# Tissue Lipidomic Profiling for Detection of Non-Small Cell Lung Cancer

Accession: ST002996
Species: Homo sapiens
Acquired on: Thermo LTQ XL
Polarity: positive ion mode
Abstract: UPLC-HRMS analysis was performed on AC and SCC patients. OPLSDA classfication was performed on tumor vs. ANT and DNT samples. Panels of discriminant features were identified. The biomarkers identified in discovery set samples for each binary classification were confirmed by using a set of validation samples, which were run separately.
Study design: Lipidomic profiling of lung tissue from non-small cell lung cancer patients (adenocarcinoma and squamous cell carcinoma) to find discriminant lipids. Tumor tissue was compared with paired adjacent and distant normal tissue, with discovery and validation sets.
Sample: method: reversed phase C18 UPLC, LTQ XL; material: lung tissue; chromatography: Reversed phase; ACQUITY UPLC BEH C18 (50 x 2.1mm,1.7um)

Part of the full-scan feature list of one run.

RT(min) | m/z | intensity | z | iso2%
12.17 | 1481.1179 | 4.1e4 | 1 | 17
12.17 | 847.6905 | 2.4e4 | - | -
12.17 | 724.5281 | 8.0e3 | 1 | -
12.17 | 658.4900 | 7.3e3 | - | -
12.18 | 638.5647 | 7.4e4 | 1 | -
12.18 | 752.5955 | 3.1e4 | - | -
12.18 | 616.5007 | 2.0e4 | 1 | -
12.18 | 890.6647 | 1.7e4 | 1 | -
12.18 | 1484.1058 | 1.6e4 | 1 | -
12.18 | 752.5180 | 1.3e4 | - | -
12.18 | 1209.0089 | 9.7e3 | 1 | -
12.18 | 762.6230 | 8.7e3 | - | -
12.20 | 1235.0245 | 1.3e4 | - | -
12.21 | 631.4714 | 1.6e4 | - | -
12.21 | 848.6930 | 1.3e4 | - | -
12.21 | 822.6026 | 1.2e4 | 1 | -
12.21 | 821.6263 | 1.1e4 | - | -
12.23 | 1431.0989 | 7.4e3 | - | -
12.25 | 782.5709 | 3.2e4 | - | -
12.25 | 1234.0217 | 1.7e4 | - | -
12.26 | 615.4976 | 5.7e4 | - | -
12.26 | 657.4869 | 1.5e4 | - | -
12.30 | 641.5134 | 6.9e4 | 1 | 7
12.30 | 874.6701 | 3.5e4 | 1 | -
12.30 | 102.0912 | 2.7e4 | - | -
12.30 | 118.0862 | 2.6e4 | - | -
12.30 | 820.6231 | 2.2e4 | - | -
12.30 | 171.1498 | 1.5e4 | - | -
12.30 | 132.1020 | 1.2e4 | - | -
12.30 | 772.6611 | 1.0e4 | 1 | 36
12.31 | 237.0924 | 4.8e4 | - | -
12.31 | 540.5364 | 4.5e4 | 1 | -
12.31 | 642.5470 | 2.2e4 | 1 | 12
12.31 | 783.5739 | 1.7e4 | - | -
12.31 | 668.5631 | 1.4e4 | - | -
12.31 | 406.3300 | 1.0e4 | 1 | -
12.31 | 311.0146 | 9.6e3 | - | -
12.31 | 1260.0366 | 9.3e3 | 1 | -
12.31 | 104.0705 | 8.6e3 | - | -
12.33 | 810.6391 | 5.1e4 | 1 | -
12.33 | 760.6236 | 3.3e4 | 1 | -
12.35 | 660.5586 | 5.8e4 | 1 | -
12.35 | 338.3429 | 1.7e4 | - | -
12.35 | 332.1867 | 1.2e4 | 1 | -
12.36 | 385.3518 | 3.6e4 | - | -
12.36 | 228.1505 | 1.4e4 | - | -
12.38 | 391.2855 | 5.6e4 | - | -
12.38 | 177.0344 | 2.9e4 | - | -
12.38 | 116.1433 | 1.1e4 | - | -
12.40 | 174.1606 | 1.9e4 | - | -
12.42 | 662.5743 | 8.7e4 | 1 | 5
12.42 | 279.1604 | 4.2e4 | - | -
12.42 | 1207.0570 | 8.6e3 | 1 | 32
12.44 | 686.5738 | 1.2e4 | 1 | -
12.45 | 704.5618 | 6.6e4 | 1 | 7
12.45 | 678.5450 | 9.2e3 | 1 | -
12.47 | 588.5340 | 4.0e4 | 1 | -
12.47 | 1279.8288 | 3.9e4 | 1 | 26
12.47 | 392.2884 | 8.0e3 | - | -
12.47 | 566.5369 | 7.3e3 | - | -
12.49 | 548.5412 | 3.6e4 | 1 | -
12.49 | 1154.0783 | 1.5e4 | 1 | 47
12.49 | 1132.7756 | 1.4e4 | 3 | -
12.49 | 1133.7772 | 1.0e4 | - | -
12.49 | 868.6070 | 9.9e3 | - | -
12.50 | 1132.0970 | 2.1e4 | 1 | 29
12.52 | 738.6067 | 1.2e4 | - | -
12.52 | 730.5821 | 9.1e3 | - | -
12.54 | 732.5935 | 6.2e4 | 1 | -
12.54 | 788.5646 | 1.5e4 | 1 | -
12.54 | 788.6695 | 1.5e4 | - | -
12.54 | 788.4648 | 8.3e3 | - | -
12.55 | 780.5922 | 4.2e4 | 1 | -
12.57 | 197.2255 | 1.6e4 | - | -
12.57 | 789.5799 | 1.2e4 | - | -
12.57 | 739.6100 | 8.1e3 | - | -
12.59 | 788.5967 | 5.0e4 | - | -
12.59 | 1329.1513 | 1.0e4 | - | -
12.60 | 827.6363 | 7.9e3 | - | -
12.62 | 773.5921 | 1.3e4 | - | -
12.62 | 758.6164 | 8.0e3 | - | -
12.63 | 764.6377 | 1.8e4 | - | -
12.63 | 1328.1471 | 1.1e4 | - | -
12.65 | 763.7136 | 1.1e4 | - | -
12.65 | 763.0072 | 7.6e3 | 3 | -
12.66 | 784.5848 | 9.5e4 | 1 | 6
12.66 | 1490.1556 | 6.8e4 | 1 | 55
12.66 | 762.5264 | 5.9e4 | 1 | 15
12.66 | 169.4700 | 3.5e4 | - | -
12.66 | 730.5669 | 3.2e4 | - | -
12.66 | 762.7385 | 2.7e4 | 1 | -
12.66 | 763.5213 | 2.4e4 | 1 | -
12.66 | 762.4619 | 2.2e4 | 3 | -
12.66 | 826.6324 | 1.6e4 | - | -
12.66 | 762.2898 | 1.2e4 | 2 | -
12.66 | 762.3355 | 1.2e4 | 2 | -
12.66 | 762.8797 | 1.2e4 | - | -
12.66 | 762.2522 | 7.4e3 | 1 | -
12.66 | 1328.1671 | 7.4e3 | - | -
12.68 | 762.6735 | 8.8e4 | 1 | 11
12.68 | 763.6352 | 8.2e4 | - | -
12.68 | 762.6547 | 8.0e4 | 1 | 25
12.68 | 762.5415 | 7.9e4 | 1 | 11
12.68 | 766.5752 | 7.0e4 | 1 | 9
12.68 | 766.6134 | 3.9e4 | - | -
12.68 | 762.4919 | 3.8e4 | 1 | -
12.68 | 763.6734 | 3.6e4 | 1 | -
12.68 | 762.7220 | 2.9e4 | - | -
12.68 | 763.7046 | 2.2e4 | - | -
12.68 | 762.3771 | 2.0e4 | 3 | -
12.68 | 762.4499 | 2.0e4 | 1 | -
12.68 | 774.0943 | 1.6e4 | 2 | -
12.68 | 762.3487 | 1.4e4 | 2 | -
12.68 | 850.5761 | 1.1e4 | - | -
12.68 | 199.0977 | 1.0e4 | - | -
12.68 | 804.5758 | 1.0e4 | - | -
12.68 | 1178.3936 | 1.0e4 | - | -
12.68 | 788.9078 | 9.3e3 | - | -
12.68 | 1466.1567 | 9.3e3 | 1 | -
12.68 | 762.9826 | 8.6e3 | - | -
12.68 | 762.2375 | 8.4e3 | - | -
12.68 | 1496.1638 | 7.7e3 | - | -
12.68 | 759.6185 | 7.7e3 | - | -
12.69 | 763.5544 | 2.4e4 | 1 | -
12.69 | 762.9152 | 1.3e4 | 2 | -
12.69 | 765.0565 | 9.7e3 | - | -
12.71 | 169.3587 | 4.1e4 | - | -
12.71 | 169.4702 | 3.7e4 | - | -
12.71 | 763.6555 | 3.3e4 | 1 | -
12.71 | 1253.8104 | 2.2e4 | 1 | -
12.71 | 800.5567 | 1.0e4 | - | -
12.71 | 763.4730 | 1.0e4 | - | -
12.71 | 1191.3936 | 9.3e3 | 2 | -
12.72 | 190.6536 | 3.4e4 | 2 | -
12.72 | 273.5056 | 1.9e4 | - | -
12.72 | 822.6001 | 1.5e4 | - | -
12.72 | 762.8980 | 1.4e4 | 1 | -
12.72 | 762.3087 | 1.4e4 | 2 | -
12.72 | 763.4835 | 1.3e4 | 3 | -
12.72 | 763.7274 | 1.3e4 | - | -
12.72 | 190.7788 | 1.2e4 | - | -
12.72 | 193.8645 | 1.2e4 | - | -
12.72 | 878.5703 | 1.2e4 | 1 | -
12.72 | 762.2230 | 1.0e4 | - | -
12.72 | 762.2735 | 9.4e3 | - | -
12.72 | 762.9370 | 8.7e3 | - | -
12.72 | 1178.8881 | 8.3e3 | - | -
12.72 | 762.3228 | 8.2e3 | 1 | -
12.72 | 762.9658 | 7.8e3 | 3 | -
12.72 | 1167.9040 | 7.3e3 | - | -
12.74 | 172.2492 | 2.7e4 | - | -
12.74 | 190.9041 | 1.6e4 | - | -
12.74 | 762.9063 | 1.5e4 | 1 | -
12.74 | 762.2992 | 1.5e4 | 2 | -
12.74 | 429.1083 | 1.4e4 | - | -
12.74 | 965.4873 | 1.2e4 | - | -
12.74 | 762.8400 | 1.1e4 | - | -
12.74 | 763.7700 | 1.1e4 | - | -
12.74 | 764.5562 | 1.0e4 | - | -
12.75 | 762.5297 | 3.7e4 | 1 | -
12.75 | 762.3991 | 1.9e4 | 3 | -
12.75 | 763.4609 | 1.2e4 | 3 | -
12.75 | 763.7593 | 1.0e4 | - | -
12.75 | 762.8696 | 9.7e3 | - | -
12.75 | 763.8022 | 7.6e3 | - | -
12.77 | 762.6723 | 5.5e4 | - | -
12.78 | 592.5674 | 2.6e4 | 1 | -
12.78 | 787.1035 | 1.6e4 | - | -
12.78 | 840.6367 | 1.5e4 | - | -
12.78 | 764.5475 | 8.2e3 | - | -
12.78 | 823.6043 | 7.4e3 | - | -
12.80 | 172.2493 | 3.7e4 | - | -
12.80 | 197.2279 | 3.6e4 | - | -
12.80 | 788.5202 | 2.8e4 | - | -
12.80 | 618.5833 | 2.4e4 | - | -
12.80 | 199.0888 | 2.1e4 | - | -
12.80 | 199.0867 | 1.5e4 | - | -
12.80 | 197.1471 | 8.1e3 | - | -
12.81 | 172.3607 | 2.9e4 | - | -
12.81 | 789.8078 | 9.2e3 | - | -
12.81 | 172.4715 | 8.2e3 | - | -
12.83 | 762.5513 | 5.3e4 | - | -
12.83 | 762.6596 | 4.8e4 | - | -
12.83 | 759.6738 | 1.4e4 | - | -
12.83 | 796.5595 | 1.2e4 | - | -
12.83 | 759.6189 | 1.1e4 | - | -
12.84 | 789.6910 | 2.8e4 | - | -
12.84 | 199.0916 | 2.2e4 | - | -
12.84 | 619.5859 | 1.1e4 | - | -
12.86 | 283.7539 | 3.8e4 | - | -
12.86 | 762.6751 | 3.8e4 | - | -
12.86 | 197.1574 | 3.1e4 | 2 | -
12.86 | 788.4073 | 1.6e4 | 3 | -
12.86 | 197.4080 | 1.5e4 | - | -
12.86 | 788.8450 | 1.4e4 | - | -
12.86 | 788.8291 | 1.1e4 | - | -
12.86 | 789.4949 | 9.7e3 | - | -
12.86 | 788.3020 | 9.5e3 | - | -
12.86 | 787.6198 | 9.2e3 | - | -
12.87 | 791.6451 | 2.5e4 | - | -
12.87 | 789.7164 | 1.6e4 | - | -
12.87 | 175.1396 | 1.3e4 | - | -
12.87 | 788.3984 | 1.1e4 | - | -
12.87 | 199.0977 | 9.3e3 | - | -
12.87 | 789.7717 | 8.9e3 | - | -
12.89 | 788.5408 | 3.7e4 | 1 | -
12.89 | 788.4495 | 1.8e4 | 3 | -
12.89 | 812.6498 | 1.3e4 | - | -
12.89 | 763.5319 | 1.2e4 | - | -
12.90 | 788.5664 | 5.9e4 | - | -
12.90 | 788.5234 | 2.9e4 | 1 | -
12.90 | 788.7430 | 2.1e4 | 1 | -
12.90 | 788.4896 | 2.0e4 | - | -
12.90 | 763.6947 | 8.7e3 | - | -
12.92 | 788.4654 | 2.2e4 | 1 | -
12.92 | 762.4592 | 1.2e4 | - | -
12.92 | 788.8968 | 1.0e4 | 2 | -
12.92 | 788.3570 | 1.0e4 | 2 | -
12.92 | 788.3684 | 1.0e4 | 2 | -
12.92 | 789.7897 | 8.8e3 | - | -
12.92 | 796.6223 | 8.3e3 | - | -
12.93 | 197.2275 | 3.1e4 | - | -
12.93 | 811.7311 | 1.4e4 | - | -
12.93 | 175.2509 | 1.1e4 | - | -
12.95 | 788.6683 | 6.3e4 | - | -
12.95 | 788.4786 | 2.3e4 | - | -
12.95 | 797.6086 | 1.9e4 | - | -
12.95 | 788.7559 | 1.8e4 | 1 | -
12.95 | 199.0927 | 1.7e4 | - | -
12.95 | 789.7770 | 1.1e4 | - | -
12.95 | 904.5863 | 1.0e4 | - | -
12.95 | 788.3364 | 1.0e4 | 1 | -
12.95 | 788.4400 | 9.7e3 | 3 | -
12.95 | 788.9191 | 9.0e3 | 1 | -
12.95 | 788.3178 | 8.0e3 | - | -
12.96 | 789.5747 | 3.0e4 | - | -
12.96 | 811.6424 | 2.9e4 | - | -
12.96 | 811.6204 | 2.4e4 | 1 | -
12.96 | 788.8067 | 1.2e4 | - | -
12.96 | 788.9043 | 1.1e4 | 2 | -
12.96 | 199.0945 | 1.1e4 | - | -
12.96 | 762.5212 | 1.1e4 | - | -
12.96 | 789.5244 | 1.0e4 | 3 | -
12.96 | 788.2896 | 9.7e3 | - | -
12.96 | 788.2755 | 7.7e3 | - | -
12.96 | 648.5576 | 7.7e3 | - | -
12.96 | 197.2827 | 7.5e3 | - | -
12.98 | 839.6363 | 6.8e4 | - | -
12.98 | 788.7112 | 3.0e4 | - | -
12.98 | 763.5721 | 1.6e4 | - | -
12.98 | 788.8609 | 1.0e4 | 1 | -
12.98 | 788.3867 | 9.3e3 | - | -
12.98 | 834.6543 | 8.6e3 | - | -
12.99 | 788.7047 | 4.2e4 | - | -
12.99 | 197.2238 | 2.4e4 | - | -
12.99 | 814.6961 | 8.4e3 | - | -
12.99 | 788.9488 | 8.0e3 | - | -
13.01 | 788.8440 | 1.1e4 | 1 | -
13.01 | 788.8241 | 8.9e3 | - | -
13.03 | 197.2172 | 1.8e4 | - | -
13.06 | 788.5816 | 9.2e4 | - | -
13.06 | 810.6001 | 8.4e4 | 1 | 16
13.06 | 788.6941 | 3.6e4 | 1 | -
13.06 | 790.5656 | 2.4e4 | - | -
13.06 | 197.2200 | 2.0e4 | - | -
13.06 | 800.1095 | 1.1e4 | - | -
13.06 | 785.5957 | 9.4e3 | - | -
13.06 | 202.9203 | 9.3e3 | - | -
13.06 | 789.4830 | 8.1e3 | 3 | -
13.06 | 817.6788 | 7.9e3 | - | -
13.06 | 918.6886 | 7.8e3 | 1 | -
13.07 | 890.6645 | 4.4e4 | 1 | 15
13.07 | 788.5322 | 3.9e4 | 1 | 25
13.07 | 970.7205 | 3.3e4 | 1 | 21
13.07 | 833.6512 | 2.1e4 | - | -
13.07 | 770.5726 | 1.7e4 | - | -
13.07 | 800.6435 | 1.3e4 | - | -
13.07 | 429.1273 | 1.3e4 | - | -
13.07 | 1206.4310 | 1.2e4 | - | -
13.07 | 1282.8660 | 1.2e4 | - | -
13.07 | 716.5611 | 9.3e3 | 1 | -
13.07 | 965.5318 | 9.2e3 | - | -
13.07 | 872.6547 | 8.1e3 | - | -
13.07 | 1229.7632 | 8.0e3 | - | -
13.07 | 655.5306 | 7.4e3 | - | -
13.07 | 826.5725 | 7.3e3 | - | -
13.09 | 789.5643 | 2.5e4 | - | -
13.09 | 811.7188 | 1.8e4 | 1 | -
13.09 | 881.6344 | 1.0e4 | 1 | -
13.09 | 788.8872 | 9.0e3 | - | -
13.09 | 1206.9358 | 7.5e3 | - | -
13.12 | 788.5851 | 7.9e4 | - | -
13.12 | 799.6416 | 5.5e4 | - | -
13.12 | 762.5708 | 1.6e4 | - | -
13.12 | 812.6233 | 8.4e3 | 1 | -
13.12 | 874.6705 | 7.6e3 | - | -
13.13 | 811.7482 | 8.6e3 | - | -
13.17 | 786.6102 | 1.3e4 | - | -
13.17 | 816.6593 | 1.2e4 | - | -
13.17 | 789.7011 | 9.6e3 | - | -
13.17 | 788.4653 | 7.7e3 | 1 | -
13.18 | 1280.8598 | 3.8e4 | 1 | -
13.18 | 817.6419 | 2.6e4 | 1 | -
13.18 | 730.5773 | 1.9e4 | 1 | -
13.18 | 197.2204 | 1.6e4 | - | -
13.18 | 771.5757 | 7.7e3 | - | -
13.18 | 780.5813 | 7.5e3 | - | -
13.21 | 789.5916 | 1.4e4 | - | -
13.26 | 850.6694 | 3.6e4 | - | -
13.26 | 760.6257 | 3.3e4 | 1 | -
13.26 | 810.6384 | 1.5e4 | - | -
13.26 | 776.5834 | 1.0e4 | - | -
13.28 | 837.6853 | 1.7e4 | - | -
13.28 | 814.6107 | 1.1e4 | - | -
13.28 | 140.4285 | 1.0e4 | - | -
13.28 | 1285.8116 | 8.2e3 | - | -
13.30 | 836.6147 | 1.1e4 | 1 | -
13.31 | 851.6725 | 1.5e4 | - | -
13.31 | 311.0145 | 1.1e4 | - | -
13.35 | 825.6569 | 3.6e4 | 1 | -
13.37 | 619.5505 | 1.8e4 | 1 | -
13.37 | 171.1497 | 1.7e4 | - | -
13.37 | 838.6882 | 1.1e4 | - | -
13.40 | 177.0344 | 3.5e4 | - | -
13.40 | 338.3429 | 2.6e4 | - | -
13.42 | 618.5477 | 5.4e4 | - | -
13.42 | 104.0705 | 9.1e3 | - | -
13.46 | 644.5641 | 9.6e4 | 1 | 5
13.46 | 228.1505 | 2.1e4 | - | -
13.48 | 1237.8201 | 9.0e4 | 1 | 22
13.48 | 174.1606 | 2.6e4 | - | -
13.50 | 565.5684 | 6.9e4 | 1 | 4
13.50 | 1255.8475 | 8.4e3 | - | -
13.52 | 644.5997 | 6.5e4 | - | -
13.52 | 122.0964 | 8.3e3 | - | -
13.57 | 118.0862 | 3.2e4 | - | -
13.59 | 279.1603 | 4.7e4 | - | -
13.59 | 645.6026 | 2.4e4 | - | -
13.59 | 116.1433 | 1.4e4 | - | -
13.59 | 104.1068 | 9.8e3 | - | -
13.61 | 822.6039 | 9.7e4 | 1 | 9
13.61 | 766.5762 | 2.1e4 | 1 | -
13.61 | 332.1867 | 1.3e4 | 1 | -
13.61 | 406.3300 | 1.3e4 | - | -
13.61 | 1254.8454 | 1.3e4 | - | -
13.61 | 132.1020 | 1.3e4 | - | -
13.61 | 328.2856 | 8.1e3 | 1 | -
13.61 | 814.6722 | 7.7e3 | - | -
13.63 | 121.1224 | 9.8e4 | - | -
13.63 | 691.5287 | 1.3e4 | 1 | -
13.63 | 852.6492 | 9.4e3 | 1 | -
13.63 | 228.1967 | 7.7e3 | - | -
13.64 | 667.5293 | 5.9e4 | 1 | 7
13.64 | 874.6707 | 5.6e4 | 1 | 14
13.68 | 598.5786 | 4.6e4 | 1 | -
13.71 | 717.5647 | 1.2e4 | - | -
13.73 | 683.5031 | 8.9e3 | - | -
13.75 | 847.6908 | 1.1e4 | 1 | -
13.76 | 716.5616 | 3.1e4 | - | -
13.76 | 624.5579 | 2.2e4 | - | -
13.76 | 746.5001 | 9.2e3 | - | -
13.76 | 746.6574 | 8.0e3 | 1 | -
13.76 | 746.4782 | 8.0e3 | 1 | -
13.76 | 798.5913 | 7.5e3 | - | -
13.78 | 693.5449 | 1.7e4 | - | -
13.78 | 670.5784 | 9.5e3 | - | -
13.80 | 605.5286 | 1.5e4 | 1 | -
13.80 | 606.5220 | 8.7e3 | - | -
13.81 | 812.6195 | 8.3e3 | - | -
13.83 | 768.5533 | 4.7e4 | - | -
13.83 | 165.7962 | 2.8e4 | - | -
13.83 | 165.9077 | 2.0e4 | - | -
13.83 | 1466.1195 | 1.8e4 | 1 | -
13.83 | 747.5446 | 1.5e4 | 1 | -
13.83 | 625.5609 | 7.9e3 | - | -
13.83 | 186.6456 | 7.9e3 | - | -
13.85 | 605.5126 | 9.0e3 | - | -
13.86 | 746.6418 | 1.0e4 | - | -
13.86 | 746.6664 | 7.6e3 | - | -
13.86 | 746.6493 | 7.5e3 | - | -
13.88 | 746.6189 | 1.4e4 | 1 | -
13.88 | 746.6345 | 1.2e4 | 1 | -
13.88 | 746.5069 | 1.0e4 | 1 | -
13.88 | 694.5479 | 7.9e3 | - | -
13.90 | 756.6368 | 7.7e4 | 1 | 9
13.90 | 569.5712 | 4.3e4 | 1 | -
13.90 | 769.5565 | 1.6e4 | 1 | -
13.90 | 746.5309 | 1.2e4 | - | -
13.90 | 746.4831 | 7.5e3 | - | -
13.90 | 849.6209 | 7.3e3 | - | -
13.91 | 605.5173 | 1.3e4 | - | -
13.91 | 831.6527 | 1.1e4 | 1 | -
13.93 | 703.5768 | 8.5e3 | 1 | -
13.93 | 862.5393 | 8.4e3 | - | -
13.93 | 603.5358 | 7.5e3 | - | -
13.95 | 391.2854 | 7.0e4 | 1 | -
13.95 | 787.6709 | 4.1e4 | 1 | -
13.95 | 782.6513 | 1.7e4 | - | -
13.95 | 782.5716 | 1.4e4 | - | -
13.95 | 747.5346 | 9.4e3 | - | -
